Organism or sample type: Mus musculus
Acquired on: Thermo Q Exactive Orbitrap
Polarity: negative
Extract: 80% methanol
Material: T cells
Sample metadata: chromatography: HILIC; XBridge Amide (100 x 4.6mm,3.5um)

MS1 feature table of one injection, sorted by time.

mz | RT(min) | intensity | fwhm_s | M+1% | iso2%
145.070 | 7.05 | 8.8e4 | 102 | - | -
775.909 | 7.05 | 8.6e4 | 10 | 50 | -
153.030 | 7.05 | 6.7e4 | 64 | - | -
223.008 | 7.05 | 6.5e4 | 10 | - | -
185.057 | 7.05 | 5.5e4 | 86 | - | -
316.723 | 7.05 | 4.8e4 | 12 | - | -
185.012 | 7.05 | 4.7e4 | 9 | - | -
209.093 | 7.05 | 4.2e4 | 28 | - | -
88.336 | 7.08 | 5.5e4 | 10 | - | -
231.036 | 7.08 | 5.2e4 | 14 | - | -
131.060 | 7.08 | 3.8e4 | 62 | - | -
78.986 | 7.08 | 3.1e4 | 45 | - | -
89.031 | 7.11 | 3.3e5 | 7 | - | -
152.002 | 7.11 | 2.1e5 | 9 | - | -
187.109 | 7.11 | 1.3e5 | 109 | - | -
201.088 | 7.11 | 7.5e4 | 38 | - | -
201.802 | 7.11 | 5.0e4 | 14 | - | -
189.000 | 7.11 | 4.6e4 | 12 | - | -
149.046 | 7.11 | 4.5e4 | 19 | - | -
145.087 | 7.11 | 4.3e4 | 24 | - | -
68.996 | 7.11 | 2.6e4 | 23 | - | -
197.808 | 7.14 | 4.1e5 | 17 | - | -
195.811 | 7.14 | 3.5e5 | 19 | - | -
199.805 | 7.14 | 2.1e5 | 19 | - | -
89.003 | 7.14 | 1.3e5 | 14 | - | -
307.112 | 7.14 | 8.9e4 | 14 | - | -
181.072 | 7.14 | 8.3e4 | 23 | - | -
154.051 | 7.14 | 5.0e4 | 150 | - | -
152.035 | 7.14 | 3.0e4 | 112 | - | -
89.036 | 7.16 | 1.6e5 | 14 | - | -
88.937 | 7.16 | 1.4e5 | 9 | - | -
229.156 | 7.16 | 6.2e4 | 42 | - | -
227.140 | 7.19 | 1.6e5 | 174 | - | -
142.975 | 7.19 | 1.2e5 | 16 | - | -
82.972 | 7.19 | 6.9e4 | 9 | - | -
173.093 | 7.19 | 4.8e4 | 10 | - | -
123.020 | 7.19 | 3.7e4 | 54 | - | -
116.067 | 7.19 | 3.7e4 | 10 | - | -
170.046 | 7.19 | 3.6e4 | 105 | - | -
166.028 | 7.19 | 3.4e4 | 9 | - | -
169.992 | 7.19 | 2.6e4 | 29 | - | -
110.985 | 7.19 | 2.6e4 | 14 | - | -
212.104 | 7.19 | 2.5e4 | 19 | - | -
168.067 | 7.19 | 2.5e4 | 26 | - | -
123.902 | 7.19 | 2.4e4 | 10 | - | -
121.050 | 7.19 | 2.3e4 | 16 | - | -
180.042 | 7.19 | 2.2e4 | 24 | - | -
163.015 | 7.19 | 1.8e4 | 29 | - | -
437.214 | 7.22 | 2.4e5 | 5 | - | -
118.969 | 7.22 | 1.0e5 | 57 | - | -
127.001 | 7.22 | 9.2e4 | 14 | - | -
192.958 | 7.22 | 7.0e4 | 38 | - | -
216.088 | 7.22 | 7.0e4 | 12 | - | -
787.930 | 7.22 | 5.8e4 | 7 | 68 | -
281.099 | 7.22 | 5.8e4 | 7 | - | -
434.266 | 7.22 | 3.6e4 | 28 | - | -
130.104 | 7.22 | 2.7e4 | 16 | - | -
213.017 | 7.22 | 2.1e4 | 43 | - | -
146.082 | 7.25 | 5.5e4 | 12 | - | -
156.030 | 7.25 | 3.5e4 | 54 | - | -
207.088 | 7.25 | 3.3e4 | 19 | - | -
89.044 | 7.25 | 2.7e4 | 59 | - | -
119.054 | 7.25 | 2.2e4 | 16 | - | -
303.083 | 7.25 | 2.0e4 | 10 | - | -
154.087 | 7.28 | 2.5e4 | 10 | - | -
174.077 | 7.28 | 2.1e4 | 17 | - | -
128.901 | 7.28 | 1.9e4 | 12 | - | -
88.936 | 7.31 | 3.5e5 | 16 | - | -
201.025 | 7.31 | 2.9e5 | 45 | - | -
208.028 | 7.31 | 2.7e5 | 7 | - | -
127.883 | 7.31 | 9.8e4 | 16 | - | -
129.931 | 7.31 | 7.8e4 | 12 | - | -
215.129 | 7.31 | 7.5e4 | 9 | - | -
176.981 | 7.31 | 5.8e4 | 43 | - | -
156.997 | 7.31 | 3.5e4 | 14 | - | -
170.833 | 7.31 | 2.7e4 | 12 | - | -
141.192 | 7.31 | 1.7e4 | 16 | - | -
92.035 | 7.34 | 4.2e5 | 19 | - | -
203.023 | 7.34 | 5.0e4 | 41 | - | -
119.039 | 7.34 | 3.6e4 | 26 | - | -
215.104 | 7.34 | 3.5e4 | 64 | - | -
130.077 | 7.34 | 2.5e4 | 12 | - | -
223.109 | 7.34 | 1.9e4 | 19 | - | -
217.119 | 7.37 | 3.9e4 | 48 | - | -
128.045 | 7.37 | 3.6e4 | 17 | - | -
130.082 | 7.39 | 1.4e5 | 26 | - | -
217.003 | 7.42 | 3.5e5 | 45 | 9 | -
89.035 | 7.42 | 7.9e4 | 12 | - | -
202.026 | 7.42 | 3.6e4 | 35 | - | -
136.007 | 7.42 | 3.6e4 | 64 | - | -
112.052 | 7.42 | 2.7e4 | 24 | - | -
141.056 | 7.42 | 2.1e4 | 17 | - | -
172.958 | 7.42 | 1.9e4 | 23 | - | -
212.023 | 7.45 | 3.1e5 | 7 | - | -
68.014 | 7.45 | 1.1e5 | 245 | - | -
269.054 | 7.45 | 8.5e4 | 24 | - | -
175.061 | 7.45 | 5.1e4 | 10 | - | -
229.048 | 7.45 | 5.0e4 | 16 | - | -
156.997 | 7.45 | 4.7e4 | 10 | - | -
163.061 | 7.45 | 4.4e4 | 17 | - | -
224.104 | 7.45 | 3.3e4 | 29 | - | -
194.955 | 7.45 | 2.8e4 | 31 | - | -
178.978 | 7.45 | 2.8e4 | 33 | - | -
183.041 | 7.45 | 2.1e4 | 21 | - | -
62.021 | 7.45 | 2.1e4 | 28 | - | -
170.082 | 7.45 | 2.0e4 | 28 | - | -
203.083 | 7.48 | 7.6e4 | 14 | - | -
215.033 | 7.48 | 5.6e4 | 16 | - | -
252.999 | 7.48 | 4.0e4 | 7 | - | -
201.077 | 7.48 | 3.5e4 | 12 | - | -
143.046 | 7.48 | 3.2e4 | 35 | - | -
128.046 | 7.48 | 2.8e4 | 17 | - | -
126.004 | 7.48 | 2.3e4 | 16 | - | -
134.943 | 7.51 | 1.9e5 | 42 | - | -
176.056 | 7.51 | 1.1e5 | 10 | - | -
196.073 | 7.51 | 3.7e4 | 179 | - | -
271.051 | 7.51 | 2.4e4 | 21 | - | -
108.046 | 7.51 | 2.4e4 | 16 | - | -
226.091 | 7.51 | 2.3e4 | 21 | - | -
180.078 | 7.51 | 2.2e4 | 21 | - | -
129.210 | 7.51 | 2.0e4 | 31 | - | -
88.937 | 7.54 | 1.9e5 | 7 | - | -
89.046 | 7.54 | 1.2e5 | 10 | - | -
127.884 | 7.54 | 7.1e4 | 7 | - | -
212.090 | 7.54 | 4.8e4 | 33 | - | -
156.984 | 7.54 | 3.9e4 | 14 | - | -
119.030 | 7.54 | 3.3e4 | 29 | - | -
262.048 | 7.54 | 2.5e4 | 9 | - | -
197.057 | 7.54 | 2.3e4 | 55 | - | -
230.923 | 7.54 | 2.2e4 | 21 | - | -
152.996 | 7.54 | 1.9e4 | 9 | - | -
130.127 | 7.57 | 6.3e4 | 9 | - | -
174.992 | 7.57 | 3.3e4 | 36 | - | -
182.057 | 7.57 | 2.1e4 | 35 | - | -
154.087 | 7.57 | 2.1e4 | 12 | - | -
145.041 | 7.57 | 2.1e4 | 22 | - | -
92.026 | 7.57 | 2.0e4 | 29 | - | -
242.176 | 7.57 | 1.9e4 | 45 | - | -
123.902 | 7.57 | 1.8e4 | 12 | - | -
129.019 | 7.60 | 1.3e5 | 9 | - | -
228.064 | 7.60 | 8.5e4 | 36 | - | -
116.067 | 7.60 | 5.4e4 | 28 | - | -
117.069 | 7.60 | 3.3e4 | 7 | - | -
217.083 | 7.63 | 6.7e4 | 10 | - | -
204.020 | 7.63 | 3.3e4 | 14 | - | -
173.026 | 7.63 | 2.2e4 | 7 | - | -
157.123 | 7.63 | 2.1e4 | 16 | - | -
181.014 | 7.65 | 3.9e5 | 14 | - | -
144.030 | 7.65 | 2.2e5 | 14 | - | -
89.113 | 7.65 | 2.2e5 | 14 | - | -
201.113 | 7.65 | 1.5e5 | 9 | - | -
126.020 | 7.65 | 1.4e5 | 12 | - | -
130.243 | 7.65 | 9.3e4 | 16 | - | -
156.997 | 7.65 | 4.4e4 | 10 | - | -
137.892 | 7.65 | 2.3e4 | 15 | - | -
188.046 | 7.65 | 2.1e4 | 9 | - | -
199.134 | 7.65 | 1.9e4 | 9 | - | -
119.039 | 7.68 | 4.1e4 | 55 | - | -
110.985 | 7.68 | 2.4e4 | 22 | - | -
128.187 | 7.71 | 3.5e5 | 7 | - | -
128.030 | 7.71 | 3.4e5 | 10 | - | -
128.074 | 7.71 | 1.8e5 | 7 | - | -
128.028 | 7.71 | 1.6e5 | 9 | - | -
128.018 | 7.71 | 9.7e4 | 7 | - | -
248.973 | 7.71 | 7.1e4 | 175 | - | -
189.077 | 7.71 | 3.7e4 | 22 | - | -
190.051 | 7.71 | 3.5e4 | 45 | - | -
157.197 | 7.71 | 3.0e4 | 28 | - | -
207.089 | 7.71 | 2.8e4 | 29 | - | -
128.901 | 7.71 | 2.4e4 | 14 | - | -
118.898 | 7.71 | 2.4e4 | 17 | - | -
226.012 | 7.74 | 4.4e5 | 7 | - | -
201.968 | 7.74 | 2.8e5 | 7 | - | -
210.038 | 7.74 | 2.5e5 | 7 | - | -
185.994 | 7.74 | 1.4e5 | 7 | - | -
203.965 | 7.74 | 8.6e4 | 7 | - | -
127.076 | 7.74 | 7.0e4 | 12 | - | -
157.025 | 7.74 | 7.0e4 | 7 | - | -
218.067 | 7.74 | 6.5e4 | 9 | - | -
175.061 | 7.74 | 5.6e4 | 9 | - | -
195.030 | 7.74 | 3.8e4 | 10 | - | -
173.046 | 7.74 | 3.7e4 | 22 | - | -
152.047 | 7.74 | 3.3e4 | 40 | - | -
203.056 | 7.74 | 3.2e4 | 24 | - | -
187.991 | 7.74 | 2.8e4 | 14 | - | -
82.030 | 7.74 | 2.6e4 | 74 | - | -
130.076 | 7.74 | 2.3e4 | 45 | - | -
209.093 | 7.74 | 2.1e4 | 31 | - | -
124.051 | 7.74 | 2.0e4 | 22 | - | -
119.000 | 7.74 | 1.9e4 | 43 | - | -
127.997 | 7.77 | 2.0e5 | 9 | - | -
203.067 | 7.77 | 1.7e5 | 7 | - | -
187.072 | 7.77 | 1.0e5 | 12 | - | -
128.051 | 7.77 | 6.5e4 | 17 | - | -
215.056 | 7.77 | 4.7e4 | 14 | - | -
167.046 | 7.77 | 3.5e4 | 16 | - | -
100.040 | 7.77 | 3.2e4 | 43 | - | -
128.014 | 7.77 | 2.9e4 | 9 | - | -
128.056 | 7.77 | 2.7e4 | 12 | - | -
165.031 | 7.77 | 2.6e4 | 14 | - | -
138.056 | 7.77 | 1.8e4 | 26 | - | -
164.959 | 7.80 | 3.6e5 | 7 | - | -
132.030 | 7.80 | 1.5e5 | 7 | - | -
129.019 | 7.80 | 1.2e5 | 12 | - | -
149.045 | 7.80 | 1.2e5 | 10 | - | -
243.062 | 7.80 | 8.0e4 | 34 | - | -
185.082 | 7.80 | 5.9e4 | 131 | - | -
160.040 | 7.80 | 4.2e4 | 155 | - | -
174.056 | 7.80 | 3.6e4 | 47 | - | -
130.104 | 7.80 | 3.3e4 | 29 | - | -
215.092 | 7.80 | 2.4e4 | 12 | - | -
166.051 | 7.80 | 1.9e4 | 41 | - | -
92.035 | 7.83 | 4.2e5 | 31 | - | -
130.082 | 7.83 | 1.8e5 | 47 | - | -
173.057 | 7.83 | 9.5e4 | 9 | - | -
130.127 | 7.83 | 7.7e4 | 60 | - | -
116.068 | 7.83 | 5.4e4 | 36 | - | -
200.129 | 7.83 | 2.9e4 | 96 | - | -
189.088 | 7.83 | 2.7e4 | 79 | - | -
101.061 | 7.83 | 2.5e4 | 22 | - | -
195.077 | 7.83 | 2.5e4 | 136 | - | -
168.067 | 7.83 | 2.4e4 | 33 | - | -
190.109 | 7.83 | 2.1e4 | 26 | - | -
224.068 | 7.83 | 1.8e4 | 53 | - | -
124.003 | 7.83 | 1.7e4 | 15 | - | -
89.113 | 7.85 | 2.6e5 | 21 | - | -
88.936 | 7.85 | 2.3e5 | 7 | - | -
128.187 | 7.85 | 1.5e5 | 10 | - | -
129.931 | 7.85 | 1.2e5 | 14 | - | -
115.940 | 7.85 | 4.2e4 | 19 | - | -
189.035 | 7.85 | 3.5e4 | 14 | - | -
152.065 | 7.85 | 2.2e4 | 17 | - | -
78.986 | 7.85 | 2.1e4 | 31 | - | -
130.243 | 7.88 | 1.4e5 | 15 | - | -
187.038 | 7.88 | 9.1e4 | 15 | - | -
130.077 | 7.88 | 3.5e4 | 35 | - | -
119.171 | 7.88 | 2.2e4 | 52 | - | -
141.193 | 7.88 | 1.9e4 | 15 | - | -
256.059 | 7.91 | 9.1e4 | 26 | - | -
72.943 | 7.91 | 2.9e4 | 21 | - | -
280.104 | 7.91 | 2.6e4 | 14 | - | -
159.041 | 7.91 | 2.0e4 | 28 | - | -
69.009 | 7.94 | 2.9e4 | 78 | - | -
170.057 | 7.94 | 2.3e4 | 36 | - | -
211.082 | 7.94 | 2.3e4 | 7 | - | -
223.108 | 7.94 | 2.2e4 | 19 | - | -
231.135 | 7.94 | 2.1e4 | 26 | - | -
133.076 | 7.94 | 1.8e4 | 12 | - | -
104.043 | 7.94 | 1.7e4 | 9 | - | -
234.098 | 7.94 | 1.7e4 | 41 | - | -
159.030 | 7.97 | 5.8e4 | 19 | - | -
187.061 | 7.97 | 4.8e4 | 24 | - | -
131.093 | 7.97 | 4.6e4 | 53 | - | -
128.019 | 7.97 | 3.9e4 | 43 | - | -
184.061 | 7.97 | 3.8e4 | 127 | - | -
162.041 | 7.97 | 3.5e4 | 10 | - | -
258.056 | 7.97 | 2.6e4 | 15 | - | -
164.058 | 7.97 | 2.4e4 | 15 | - | -
227.005 | 7.97 | 2.1e4 | 33 | - | -
132.954 | 7.97 | 2.0e4 | 31 | - | -
156.912 | 7.97 | 1.8e4 | 19 | - | -
208.934 | 8.00 | 3.6e4 | 22 | - | -
162.957 | 8.00 | 2.4e4 | 21 | - | -
175.001 | 8.00 | 1.8e4 | 15 | - | -
98.967 | 8.03 | 3.1e5 | 50 | - | -
130.066 | 8.03 | 2.0e4 | 17 | - | -
137.044 | 8.03 | 1.9e4 | 17 | - | -
228.143 | 8.06 | 2.1e4 | 28 | - | -
269.212 | 8.08 | 6.2e4 | 174 | - | -
129.933 | 8.08 | 6.0e4 | 21 | - | -
130.098 | 8.08 | 3.0e4 | 31 | - | -
128.046 | 8.08 | 3.0e4 | 36 | - | -
129.051 | 8.08 | 2.4e4 | 24 | - | -
207.051 | 8.08 | 2.2e4 | 47 | - | -
118.030 | 8.08 | 2.1e4 | 12 | - | -
199.134 | 8.08 | 2.0e4 | 10 | - | -
187.051 | 8.08 | 2.0e4 | 48 | - | -
156.103 | 8.08 | 1.8e4 | 19 | - | -
208.073 | 8.11 | 2.4e4 | 48 | - | -
124.051 | 8.11 | 2.1e4 | 14 | - | -
214.145 | 8.11 | 2.0e4 | 33 | - | -
129.061 | 8.14 | 2.6e4 | 26 | - | -
187.042 | 8.14 | 2.1e4 | 19 | - | -
308.099 | 8.17 | 9.3e4 | 9 | - | -
210.038 | 8.17 | 5.6e4 | 10 | - | -
287.052 | 8.20 | 7.8e4 | 12 | - | -
176.093 | 8.20 | 5.3e4 | 21 | - | -
241.012 | 8.20 | 3.9e4 | 14 | - | -
218.033 | 8.20 | 2.2e4 | 14 | - | -
89.048 | 8.23 | 1.3e5 | 17 | - | -
89.034 | 8.23 | 6.6e4 | 36 | - | -
89.043 | 8.23 | 2.6e4 | 7 | - | -
189.067 | 8.26 | 2.1e4 | 38 | - | -
282.252 | 8.26 | 1.9e4 | 17 | - | -
160.061 | 8.29 | 4.0e5 | 26 | 7 | -
179.056 | 8.29 | 2.3e5 | 19 | 6 | -
211.001 | 8.29 | 6.2e4 | 16 | - | -
141.022 | 8.29 | 3.9e4 | 29 | - | -
141.022 | 8.29 | 3.5e4 | 40 | - | -
133.076 | 8.29 | 2.1e4 | 10 | - | -
157.197 | 8.29 | 1.8e4 | 9 | - | -
127.997 | 8.32 | 4.7e4 | 21 | - | -
218.006 | 8.32 | 2.0e4 | 28 | - | -
90.019 | 8.32 | 1.9e4 | 17 | - | -
173.082 | 8.34 | 3.5e5 | 19 | 9 | -
116.067 | 8.34 | 6.6e4 | 36 | - | -
143.083 | 8.34 | 2.4e4 | 50 | - | -
188.101 | 8.34 | 2.3e4 | 15 | - | -
223.109 | 8.34 | 2.3e4 | 24 | - | -
130.083 | 8.37 | 1.9e5 | 74 | - | -
167.021 | 8.37 | 8.3e4 | 12 | - | -
142.041 | 8.37 | 2.7e4 | 113 | - | -
145.041 | 8.37 | 2.5e4 | 29 | - | -
166.051 | 8.37 | 2.0e4 | 15 | - | -
181.966 | 8.40 | 1.1e5 | 31 | - | -
87.045 | 8.40 | 5.2e4 | 12 | - | -
157.014 | 8.40 | 3.1e4 | 9 | - | -
163.080 | 8.40 | 2.0e4 | 31 | - | -
203.104 | 8.40 | 1.9e4 | 55 | - | -
119.070 | 8.40 | 1.8e4 | 40 | - | -
141.062 | 8.40 | 1.7e4 | 17 | - | -
197.940 | 8.43 | 1.3e5 | 31 | - | -
129.032 | 8.43 | 5.0e4 | 12 | - | -
130.104 | 8.43 | 4.8e4 | 75 | - | -
183.963 | 8.43 | 3.3e4 | 19 | - | -
89.044 | 8.43 | 3.0e4 | 15 | - | -
130.072 | 8.43 | 2.3e4 | 14 | - | -
131.046 | 8.43 | 2.3e4 | 81 | - | -
92.012 | 8.43 | 2.2e4 | 31 | - | -
287.052 | 8.46 | 2.4e5 | 9 | - | -
173.046 | 8.46 | 2.0e5 | 9 | - | -
199.937 | 8.46 | 4.7e4 | 31 | - | -
199.097 | 8.46 | 2.9e4 | 19 | - | -
116.929 | 8.46 | 2.5e4 | 84 | - | -
163.015 | 8.46 | 2.0e4 | 26 | - | -
182.057 | 8.46 | 1.8e4 | 29 | - | -
265.075 | 8.46 | 1.7e4 | 21 | - | -
124.001 | 8.49 | 9.8e4 | 24 | - | -
191.056 | 8.49 | 8.4e4 | 200 | - | -
189.040 | 8.49 | 6.3e4 | 10 | - | -
200.140 | 8.49 | 3.4e4 | 20 | - | -
116.105 | 8.49 | 2.7e4 | 151 | - | -
164.080 | 8.49 | 1.8e4 | 14 | - | -
113.061 | 8.52 | 2.9e4 | 270 | - | -
305.045 | 8.52 | 2.3e4 | 10 | - | -
101.061 | 8.52 | 2.1e4 | 28 | - | -
124.002 | 8.54 | 2.0e5 | 19 | - | -
116.067 | 8.54 | 7.0e4 | 34 | - | -
119.031 | 8.54 | 4.4e4 | 72 | - | -
164.959 | 8.54 | 4.3e4 | 14 | - | -
233.154 | 8.54 | 3.2e4 | 162 | - | -
260.112 | 8.54 | 2.2e4 | 69 | - | -
434.266 | 8.54 | 2.1e4 | 24 | - | -
168.067 | 8.54 | 2.0e4 | 12 | - | -
180.067 | 8.57 | 2.4e5 | 20 | - | -
104.007 | 8.57 | 1.2e5 | 8 | - | -
362.106 | 8.57 | 1.1e5 | 8 | - | -
89.034 | 8.57 | 7.9e4 | 29 | - | -
127.996 | 8.57 | 5.4e4 | 38 | - | -
159.030 | 8.57 | 4.8e4 | 17 | - | -
400.062 | 8.57 | 4.1e4 | 7 | - | -
335.069 | 8.57 | 3.4e4 | 7 | - | -
116.077 | 8.57 | 2.7e4 | 101 | - | -
152.046 | 8.57 | 2.3e4 | 17 | - | -
120.038 | 8.60 | 2.2e5 | 189 | - | -
245.043 | 8.60 | 1.7e5 | 12 | - | -
200.056 | 8.60 | 2.9e4 | 10 | - | -
112.052 | 8.60 | 2.6e4 | 55 | - | -
214.049 | 8.60 | 2.6e4 | 69 | - | -
136.991 | 8.60 | 2.5e4 | 20 | - | -
241.181 | 8.60 | 2.4e4 | 89 | - | -
89.113 | 8.63 | 2.1e5 | 7 | - | -
130.243 | 8.63 | 1.2e5 | 7 | - | -
116.076 | 8.63 | 7.2e4 | 201 | - | -
150.040 | 8.63 | 5.1e4 | 46 | - | -
433.975 | 8.63 | 4.9e4 | 22 | - | -
129.032 | 8.63 | 4.7e4 | 14 | - | -
156.998 | 8.63 | 4.6e4 | 34 | - | -
128.075 | 8.63 | 3.8e4 | 17 | - | -
143.046 | 8.63 | 3.4e4 | 110 | - | -
127.885 | 8.63 | 2.3e4 | 8 | - | -
118.899 | 8.63 | 2.0e4 | 22 | - | -
165.019 | 8.66 | 3.3e5 | 10 | - | -
124.011 | 8.66 | 1.8e5 | 24 | - | -
124.152 | 8.66 | 1.4e5 | 9 | - | -
79.957 | 8.66 | 1.1e5 | 20 | - | -
123.862 | 8.66 | 8.9e4 | 17 | - | -
192.034 | 8.66 | 8.6e4 | 31 | - | -
124.046 | 8.66 | 5.7e4 | 15 | - | -
123.864 | 8.66 | 4.9e4 | 17 | - | -
198.088 | 8.66 | 4.2e4 | 107 | - | -
449.948 | 8.66 | 4.0e4 | 15 | - | -
574.964 | 8.66 | 3.4e4 | 20 | - | -
123.998 | 8.66 | 3.4e4 | 19 | - | -
220.049 | 8.66 | 3.3e4 | 15 | - | -
240.135 | 8.66 | 2.3e4 | 96 | - | -
170.057 | 8.66 | 2.0e4 | 15 | - | -
306.086 | 8.68 | 4.5e5 | 15 | 9 | -
130.051 | 8.68 | 4.3e5 | 15 | - | -
286.978 | 8.68 | 4.1e5 | 26 | 6 | 11
